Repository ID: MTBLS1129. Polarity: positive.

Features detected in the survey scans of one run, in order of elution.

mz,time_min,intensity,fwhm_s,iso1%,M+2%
568.337,6.15,4.3e3,3,24,-
292.654,6.15,3.9e3,3,34,-
592.335,6.15,3.4e3,2,-,-
500.247,6.16,3.4e3,3,-,-
304.654,6.16,3.4e3,3,-,-
494.291,6.16,1.3e4,3,49,-
484.278,6.16,6.3e3,3,31,-
250.627,6.16,5.8e3,3,24,-
782.567,6.16,4.8e3,4,-,-
281.247,6.16,3.7e3,3,-,-
340.320,6.17,2.8e4,5,21,-
459.245,6.17,2.4e4,3,-,-
301.633,6.17,1.3e4,3,44,-
280.170,6.17,1.2e4,3,54,-
259.658,6.17,8.7e3,3,40,-
457.204,6.17,8.1e3,3,-,-
518.732,6.17,5.5e3,2,-,-
576.275,6.17,4.1e3,3,-,-
602.271,6.17,3.7e3,3,-,-
991.666,6.17,3.7e3,2,55,-
648.273,6.17,3.5e3,4,51,-
406.756,6.17,3.4e3,2,-,-
597.280,6.17,2.9e4,3,26,-
240.099,6.17,2.7e4,3,10,-
478.324,6.17,2.7e4,3,25,-
268.660,6.17,2.6e4,3,28,-
336.220,6.17,2.1e4,3,17,-
564.312,6.17,1.2e4,3,36,24
295.193,6.17,9.9e3,3,-,-
507.323,6.17,9.2e3,2,64,-
497.972,6.17,8.3e3,2,-,-
586.305,6.17,7.7e3,3,-,-
356.530,6.17,7.2e3,3,43,-
318.620,6.17,7.0e3,4,-,-
502.344,6.17,6.5e3,3,33,-
318.120,6.17,6.0e3,4,-,-
557.797,6.17,5.7e3,3,60,-
665.259,6.17,5.2e3,3,32,-
762.975,6.17,5.0e3,2,86,-
619.265,6.17,4.6e3,2,40,-
618.246,6.17,4.4e3,3,-,-
374.189,6.17,4.4e3,3,-,-
526.300,6.17,4.0e3,3,48,-
549.304,6.17,4.0e3,2,67,-
276.654,6.18,2.3e4,1,-,-
460.258,6.18,4.7e3,3,-,-
354.227,6.18,4.7e3,3,-,-
237.002,6.20,3.8e3,8,-,-
371.265,6.20,5.0e3,29,29,-
279.647,6.21,3.8e3,3,-,-
99.513,6.21,4.6e3,51,-,-
399.769,6.21,3.6e3,20,-,-
259.631,6.22,4.0e3,2,-,-
229.139,6.22,3.5e3,4,-,-
98.962,6.22,7.9e3,63,-,-
332.330,6.22,5.4e3,3,-,-
91.506,6.22,5.1e3,50,-,-
232.927,6.22,4.8e3,6,-,-
184.984,6.22,3.7e3,5,-,-
478.316,6.23,8.5e3,3,-,-
337.272,6.23,6.9e3,5,-,-
225.911,6.23,4.4e3,76,-,-
231.907,6.23,4.3e3,5,-,-
481.309,6.23,4.1e3,4,-,-
124.088,6.23,2.8e4,73,-,-
272.936,6.23,5.9e3,4,-,-
236.999,6.23,3.4e3,4,-,-
303.231,6.24,1.7e4,3,21,-
371.264,6.24,5.6e3,3,45,-
399.773,6.24,3.8e3,2,-,-
504.307,6.24,2.6e4,3,23,-
125.086,6.24,4.1e3,6,-,-
627.532,6.24,3.4e3,10,-,-
398.326,6.25,6.8e3,3,24,-
796.537,6.25,1.3e4,3,37,-
90.508,6.25,1.2e4,54,-,-
630.306,6.26,4.1e3,2,-,-
292.654,6.26,2.8e4,2,35,-
331.181,6.26,3.9e3,2,-,-
336.309,6.27,2.7e4,2,-,-
313.417,6.27,1.3e4,1,-,-
757.465,6.27,1.3e4,3,41,-
782.559,6.27,1.2e4,3,38,-
288.600,6.27,1.1e4,2,-,-
725.555,6.27,1.0e4,2,37,-
265.596,6.27,1.0e4,2,-,-
560.222,6.27,7.2e3,2,-,-
274.602,6.27,6.5e3,2,-,-
165.104,6.27,4.5e3,2,-,-
622.199,6.27,4.4e3,3,40,-
584.308,6.27,4.1e3,1,-,-
561.141,6.27,3.8e3,2,-,-
490.223,6.27,2.9e4,3,22,-
538.243,6.27,2.4e4,2,29,-
492.741,6.27,1.7e4,2,-,-
259.150,6.27,1.7e4,3,-,-
484.252,6.27,1.2e4,2,69,-
151.096,6.27,1.2e4,2,18,-
555.233,6.27,1.1e4,2,24,-
329.209,6.27,8.3e3,2,-,-
467.208,6.27,7.6e3,2,-,-
380.336,6.27,7.2e3,2,23,-
375.204,6.27,7.0e3,3,-,-
365.134,6.27,4.2e3,3,-,-
297.603,6.27,3.7e3,2,-,-
379.304,6.27,3.6e3,2,-,-
519.805,6.27,3.6e3,2,-,-
499.723,6.27,3.4e3,2,-,-
780.548,6.27,3.4e3,3,-,-
946.520,6.28,3.2e4,2,25,-
282.281,6.28,3.2e4,2,19,-
433.231,6.28,2.6e4,2,19,-
436.495,6.28,1.9e4,2,-,-
465.277,6.28,1.7e4,2,52,-
472.214,6.28,1.7e4,3,-,-
603.295,6.28,1.3e4,2,22,21
718.881,6.28,1.3e4,1,65,-
476.497,6.28,1.1e4,2,-,-
431.186,6.28,1.1e4,3,16,-
510.212,6.28,1.0e4,2,36,46
238.636,6.28,6.9e3,3,41,-
884.463,6.28,6.6e3,2,-,-
401.286,6.28,6.0e3,3,-,-
967.505,6.28,6.0e3,2,39,-
353.165,6.28,5.7e3,2,42,-
902.475,6.28,5.3e3,2,51,-
248.623,6.28,4.9e3,2,-,-
276.123,6.28,4.2e3,2,-,-
691.459,6.28,4.1e3,3,-,-
786.595,6.28,4.1e3,33,-,-
710.889,6.28,3.8e3,1,-,-
951.536,6.28,3.6e3,2,-,-
907.573,6.28,2.5e4,2,46,-
739.901,6.28,2.1e4,2,67,-
929.543,6.28,1.2e4,2,54,-
393.239,6.28,1.0e4,3,21,-
491.732,6.28,3.9e3,2,-,-
704.573,6.28,3.9e3,19,35,-
618.246,6.28,3.4e3,2,-,-
993.118,6.29,1.5e4,2,44,-
505.277,6.29,1.1e4,2,55,-
450.355,6.29,8.0e3,3,29,-
475.254,6.29,7.1e3,2,-,-
474.754,6.29,7.1e3,2,-,-
342.511,6.29,6.1e3,2,-,-
731.911,6.29,5.6e3,2,98,-
971.588,6.29,1.8e4,3,62,29
472.768,6.29,1.7e4,2,-,-
752.939,6.29,1.6e4,3,37,-
494.517,6.29,1.5e4,2,-,-
482.737,6.29,1.4e4,4,37,-
463.763,6.29,1.2e4,2,44,-
988.063,6.29,1.1e4,2,-,-
760.925,6.29,9.5e3,2,66,-
792.423,6.29,8.3e3,2,-,-
647.434,6.29,6.4e3,5,-,-
744.945,6.29,5.0e3,3,81,-
979.576,6.29,4.9e3,1,133,-
464.777,6.29,4.3e3,3,-,-
143.952,6.29,4.1e3,3,-,-
729.419,6.29,4.1e3,3,-,-
412.769,6.29,3.6e3,2,52,-
660.491,6.30,9.7e3,2,37,-
837.838,6.30,8.8e3,2,139,-
685.391,6.30,7.4e3,3,-,-
832.513,6.30,4.0e3,2,61,-
729.407,6.30,3.8e3,3,-,-
503.279,6.31,2.4e4,4,-,-
307.263,6.31,1.3e4,3,22,-
982.126,6.31,1.3e4,2,73,-
990.116,6.31,1.2e4,2,-,-
291.618,6.31,7.8e3,4,31,-
159.948,6.31,7.6e3,4,-,-
685.384,6.31,7.3e3,2,-,-
990.608,6.31,7.2e3,2,-,-
270.144,6.31,6.7e3,4,-,-
136.932,6.31,5.5e3,6,-,-
833.181,6.31,5.0e3,2,-,-
297.652,6.31,4.1e3,3,-,-
517.312,6.31,2.5e4,3,-,-
525.298,6.31,2.4e4,3,38,-
258.643,6.31,2.2e4,5,-,-
771.962,6.31,2.0e4,3,83,-
478.550,6.31,1.4e4,2,-,-
260.159,6.31,1.3e4,4,55,-
926.511,6.31,1.1e4,3,44,-
730.404,6.31,8.1e3,3,73,-
517.811,6.31,6.7e3,3,-,-
275.134,6.31,3.9e3,4,-,-
543.775,6.31,3.8e3,4,-,-
993.814,6.31,3.5e3,1,-,-
763.258,6.32,3.2e4,2,90,-
269.647,6.32,2.5e4,4,-,-
500.984,6.32,1.5e4,2,-,-
522.795,6.32,1.4e4,3,37,-
516.047,6.32,1.4e4,3,-,-
485.775,6.32,1.2e4,3,-,-
507.552,6.32,1.1e4,2,-,-
268.318,6.32,8.9e3,3,-,-
997.670,6.32,7.9e3,4,-,-
796.968,6.32,7.8e3,3,-,-
641.368,6.32,7.8e3,3,-,-
681.417,6.32,6.5e3,2,128,-
200.974,6.32,5.2e3,5,-,-
296.059,6.32,5.0e3,3,-,-
763.616,6.32,4.7e3,2,-,-
873.190,6.32,3.8e3,1,87,-
357.859,6.32,3.7e3,4,-,-
361.517,6.32,3.5e3,3,87,-
289.177,6.32,2.2e4,5,40,-
518.732,6.32,1.9e4,4,-,-
177.957,6.32,1.8e4,6,-,-
521.638,6.32,1.2e4,3,63,-
297.149,6.32,1.2e4,4,-,-
342.336,6.32,1.1e4,4,24,-
641.361,6.32,8.1e3,3,33,-
336.221,6.32,6.8e3,4,-,-
148.533,6.32,6.8e3,5,-,-
140.544,6.32,6.5e3,4,-,-
275.634,6.32,6.2e3,3,-,-
516.647,6.32,5.7e3,3,71,-
268.824,6.32,5.6e3,3,-,-
314.027,6.32,5.5e3,4,-,-
298.146,6.32,5.1e3,4,-,-
269.160,6.33,1.6e4,4,-,-
351.201,6.33,1.4e4,4,66,-
374.188,6.33,1.2e4,5,36,-
603.408,6.33,5.9e3,5,-,-
290.176,6.33,4.7e3,2,-,-
278.170,6.33,4.2e3,4,-,-
362.519,6.33,4.0e3,4,51,-
564.314,6.33,2.1e4,5,30,-
557.797,6.33,1.2e4,5,49,-
534.788,6.33,1.1e4,4,32,-
565.782,6.33,1.0e4,4,-,-
805.461,6.33,1.0e4,4,81,-
543.274,6.33,8.3e3,3,-,-
564.770,6.33,4.9e3,4,-,-
539.286,6.33,4.3e3,3,-,-
765.974,6.34,2.9e4,4,91,-
775.984,6.34,1.8e4,2,89,-
797.472,6.34,1.4e4,4,75,-
557.288,6.34,7.0e3,4,-,-
595.263,6.34,6.8e3,5,40,-
553.790,6.34,5.6e3,4,62,-
566.295,6.34,5.5e3,3,-,-
768.003,6.34,4.6e3,3,77,-
783.960,6.34,3.5e3,4,92,-
528.819,6.34,1.8e4,3,13,-
559.382,6.34,1.1e4,4,-,-
240.099,6.34,9.5e3,6,-,-
788.977,6.34,6.3e3,4,100,-
570.350,6.34,5.0e3,3,-,-
283.265,6.34,4.0e3,3,-,-
778.980,6.34,4.0e3,2,107,-
326.111,6.34,4.0e3,5,-,-
522.589,6.35,1.6e4,2,-,-
318.119,6.35,8.7e3,4,-,-
318.613,6.35,8.6e3,4,-,-
602.271,6.35,7.1e3,6,-,-
665.257,6.35,4.1e3,5,40,-
504.346,6.35,3.7e3,3,-,-
317.612,6.35,3.4e3,3,-,-
301.634,6.35,1.6e4,6,38,-
272.666,6.35,7.0e3,3,43,-
586.304,6.35,6.7e3,4,-,-
521.329,6.35,4.8e3,3,-,-
310.625,6.35,4.6e3,6,-,-
604.437,6.35,4.5e3,4,-,-
664.241,6.35,3.6e3,7,-,-
520.829,6.35,3.5e3,2,-,-
603.296,6.36,1.8e4,3,23,-
606.308,6.36,8.6e3,3,-,-
435.305,6.36,5.5e3,4,54,-
553.313,6.36,5.4e3,4,-,-
521.789,6.36,5.0e3,3,-,-
618.246,6.36,4.7e3,3,-,-
532.619,6.36,4.3e3,2,-,-
619.263,6.36,4.2e3,3,-,-
560.411,6.36,7.9e3,3,29,-
521.784,6.36,5.8e3,3,-,-
611.247,6.36,5.3e3,5,-,-
299.166,6.36,5.2e3,2,-,-
306.128,6.36,5.2e3,6,-,-
471.330,6.37,2.8e4,3,-,-
555.291,6.37,7.3e3,5,26,-
416.352,6.37,6.8e3,3,30,-
509.284,6.37,6.5e3,3,-,-
488.583,6.37,6.2e3,2,-,-
365.132,6.37,6.0e3,4,27,-
517.390,6.37,3.9e3,2,-,-
472.361,6.37,2.6e4,3,22,-
279.092,6.37,8.3e3,5,-,-
91.506,6.37,5.4e3,8,-,-
437.200,6.37,5.2e3,4,-,-
255.144,6.37,4.3e3,3,-,-
383.278,6.38,2.8e4,4,-,-
130.967,6.38,7.3e3,8,-,-
156.041,6.38,6.2e3,6,-,-
356.279,6.38,5.9e3,4,-,-
465.261,6.38,5.6e3,4,-,-
408.295,6.38,5.4e3,2,28,-
405.465,6.38,3.9e3,2,-,-
399.770,6.38,3.8e3,7,-,-
270.316,6.38,3.7e3,3,-,-
428.334,6.38,2.3e4,3,21,-
271.154,6.38,1.1e4,4,17,-
384.308,6.38,1.0e4,4,24,-
315.179,6.38,4.8e3,4,-,-
473.265,6.39,2.2e4,5,24,-
547.233,6.39,1.5e4,4,21,-
531.267,6.39,1.3e4,3,-,-
408.289,6.39,5.0e3,3,31,-
225.911,6.39,4.0e3,6,-,-
82.015,6.39,4.0e3,6,-,-
158.962,6.39,3.7e3,6,-,-
97.992,6.39,2.4e4,6,-,-
337.273,6.39,2.1e4,5,21,-
214.918,6.39,2.1e4,5,-,-
81.522,6.39,1.8e4,6,-,-
84.961,6.39,1.7e4,5,-,-
123.040,6.39,8.1e3,6,-,-
167.013,6.39,8.0e3,5,-,-
255.945,6.39,6.7e3,5,-,-
327.247,6.39,4.9e3,4,21,-
274.121,6.39,4.8e3,4,21,-
272.933,6.39,4.0e3,3,-,-
198.939,6.39,3.5e3,5,-,-
317.209,6.40,1.3e4,3,-,-
143.996,6.40,9.8e3,5,-,-
184.004,6.40,6.6e3,1,-,-
303.231,6.40,5.7e3,3,23,-
128.020,6.40,5.0e3,5,-,-
239.966,6.40,4.5e3,5,-,-
134.117,6.40,3.9e3,5,-,-
125.083,6.40,3.8e3,7,-,-
184.985,6.40,3.4e3,5,-,-
124.088,6.40,2.6e4,6,-,-
142.978,6.40,1.8e4,5,-,-
110.009,6.40,9.4e3,5,-,-
112.978,6.40,7.0e3,6,-,-
371.266,6.40,6.7e3,7,40,-
185.115,6.40,4.2e3,5,-,-
90.508,6.41,1.3e4,7,-,-
140.999,6.41,8.7e3,7,-,-
61.008,6.41,6.3e3,7,-,-
99.513,6.41,4.7e3,6,-,-
73.533,6.41,3.7e3,6,-,-
507.297,6.42,1.0e4,4,46,-
354.334,6.42,3.8e3,2,-,-
725.553,6.43,1.2e4,3,36,-
279.096,6.43,1.0e4,5,-,-
587.158,6.43,4.6e3,3,-,-
310.102,6.43,3.4e3,3,-,-
513.770,6.43,3.4e3,3,-,-
284.330,6.43,2.1e4,2,-,-
629.312,6.43,1.6e4,2,25,-
301.607,6.43,1.1e4,3,32,-
581.247,6.43,7.6e3,3,-,-
586.237,6.43,6.3e3,3,-,-
287.608,6.43,4.7e3,4,30,-
564.261,6.43,4.3e3,3,-,-
293.619,6.43,4.1e3,3,43,-
516.236,6.43,3.9e3,3,-,-
648.209,6.43,3.5e3,3,49,-
481.930,6.44,2.0e4,3,-,-
518.759,6.44,2.0e4,2,-,-
536.229,6.44,1.7e4,3,34,39
278.607,6.44,1.3e4,3,-,-
510.268,6.44,1.3e4,2,67,-
475.429,6.44,8.7e3,2,-,-
366.173,6.44,5.1e3,3,-,-
806.561,6.44,4.1e3,8,-,-
498.230,6.44,3.1e4,3,-,-
491.294,6.44,2.7e4,2,52,-
757.904,6.44,1.9e4,1,73,-
502.517,6.44,1.7e4,2,-,-
981.578,6.44,1.6e4,3,56,-
462.518,6.44,1.5e4,2,-,-
539.278,6.44,1.0e4,3,51,-
778.926,6.44,8.2e3,3,97,-
252.643,6.44,8.1e3,3,26,-
936.497,6.44,6.3e3,2,54,-
954.507,6.44,6.2e3,2,-,-
527.243,6.44,6.0e3,3,38,-
261.630,6.44,5.6e3,2,-,-
265.253,6.44,5.1e3,3,-,-
998.051,6.44,4.9e3,1,34,-
749.914,6.44,4.8e3,1,95,-
501.277,6.44,4.1e3,1,-,-
269.616,6.44,3.6e3,3,-,-
419.252,6.45,1.0e4,3,-,-
252.646,6.45,8.4e3,4,25,-
512.317,6.45,1.5e4,3,67,-
322.631,6.45,8.7e3,6,-,-
372.346,6.45,6.1e3,3,-,-
977.544,6.45,4.4e3,4,-,-
529.291,6.45,4.3e3,2,50,-
314.642,6.45,3.6e3,5,-,-
470.288,6.46,1.9e4,3,63,-
